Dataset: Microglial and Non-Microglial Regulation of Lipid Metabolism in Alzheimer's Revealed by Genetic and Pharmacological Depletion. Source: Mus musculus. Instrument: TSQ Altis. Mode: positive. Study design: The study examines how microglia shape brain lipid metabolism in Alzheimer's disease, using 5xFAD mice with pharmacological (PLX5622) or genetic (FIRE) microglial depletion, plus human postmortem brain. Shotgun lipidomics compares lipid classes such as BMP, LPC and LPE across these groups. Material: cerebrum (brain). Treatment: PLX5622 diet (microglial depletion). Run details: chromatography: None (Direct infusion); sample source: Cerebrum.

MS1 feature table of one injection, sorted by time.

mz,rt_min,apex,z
638.8,0.25,2.1e5,-
979.4,0.27,2.6e5,-
957.2,0.27,2.5e5,-
910.5,0.28,2.7e5,-
627.3,0.28,2.4e5,-
954.2,0.28,2.4e5,-
559.6,0.28,2.1e5,-
577.0,0.28,2.0e5,-
652.0,0.30,2.7e5,-
637.7,0.30,1.9e5,-
960.8,0.32,2.5e5,-
944.1,0.32,2.3e5,-
569.1,0.32,2.3e5,-
587.5,0.32,2.2e5,-
932.9,0.35,2.5e5,-
559.1,0.35,2.3e5,-
580.8,0.35,2.2e5,-
977.8,0.35,1.9e5,-
858.1,0.35,1.7e5,-
889.4,0.37,2.5e5,-
908.1,0.37,2.4e5,-
959.2,0.37,2.4e5,-
606.9,0.37,1.8e5,-
934.1,0.38,2.7e5,-
973.2,0.38,2.6e5,-
938.1,0.38,2.5e5,-
662.1,0.38,2.2e5,-
671.8,0.38,2.0e5,-
555.9,0.38,1.3e5,-
569.7,0.40,1.7e5,-
558.7,0.43,2.5e5,-
982.6,0.43,2.5e5,-
635.7,0.43,1.9e5,-
984.1,0.45,2.7e5,-
882.1,0.45,2.6e5,-
619.2,0.45,2.5e5,-
986.4,0.45,2.5e5,-
648.6,0.45,2.4e5,-
686.2,0.45,2.2e5,-
643.4,0.45,2.0e5,-
640.8,0.45,1.9e5,-
611.8,0.45,1.8e5,-
592.1,0.45,1.8e5,-
671.3,0.47,2.3e5,-
926.2,0.47,2.3e5,-
522.5,0.47,1.5e5,-
907.5,0.48,2.6e5,-
995.2,0.48,2.3e5,-
924.0,0.48,2.2e5,-
644.5,0.48,2.0e5,-
586.3,0.48,1.9e5,-
619.9,0.48,1.8e5,-
578.0,0.48,1.6e5,-
660.8,0.48,1.6e5,-
601.7,0.50,2.7e5,-
936.2,0.50,2.6e5,-
585.4,0.50,2.2e5,-
858.9,0.50,1.9e5,-
656.8,0.50,1.6e5,-
968.2,0.52,2.3e5,-
638.4,0.52,1.8e5,-
920.6,0.53,2.6e5,-
589.2,0.53,2.5e5,-
707.0,0.53,2.4e5,-
718.9,0.53,2.4e5,-
622.3,0.53,2.2e5,-
620.5,0.53,1.9e5,-
868.9,0.55,2.7e5,-
965.9,0.55,2.5e5,-
643.9,0.55,2.0e5,-
703.1,0.57,2.7e5,-
874.9,0.57,2.4e5,-
577.4,0.57,2.3e5,-
672.2,0.57,1.9e5,-
926.7,0.58,2.7e5,-
880.9,0.58,2.6e5,-
872.9,0.58,2.6e5,-
604.7,0.58,1.4e5,-
881.4,0.60,2.7e5,-
689.5,0.60,2.6e5,-
902.1,0.60,2.5e5,-
935.9,0.60,2.5e5,-
625.8,0.60,2.3e5,-
658.3,0.60,2.1e5,-
510.8,0.60,1.7e5,-
981.4,0.62,2.8e5,-
972.3,0.62,2.8e5,-
966.2,0.62,2.5e5,-
544.3,0.62,2.5e5,-
575.6,0.62,2.3e5,-
569.7,0.62,2.2e5,-
550.3,0.62,2.1e5,-
554.4,0.62,1.9e5,-
568.3,0.62,1.7e5,-
500.3,0.62,1.3e5,-
634.1,0.63,2.6e5,-
636.0,0.63,2.1e5,-
640.2,0.63,2.0e5,-
906.1,0.65,2.6e5,-
553.3,0.65,2.3e5,-
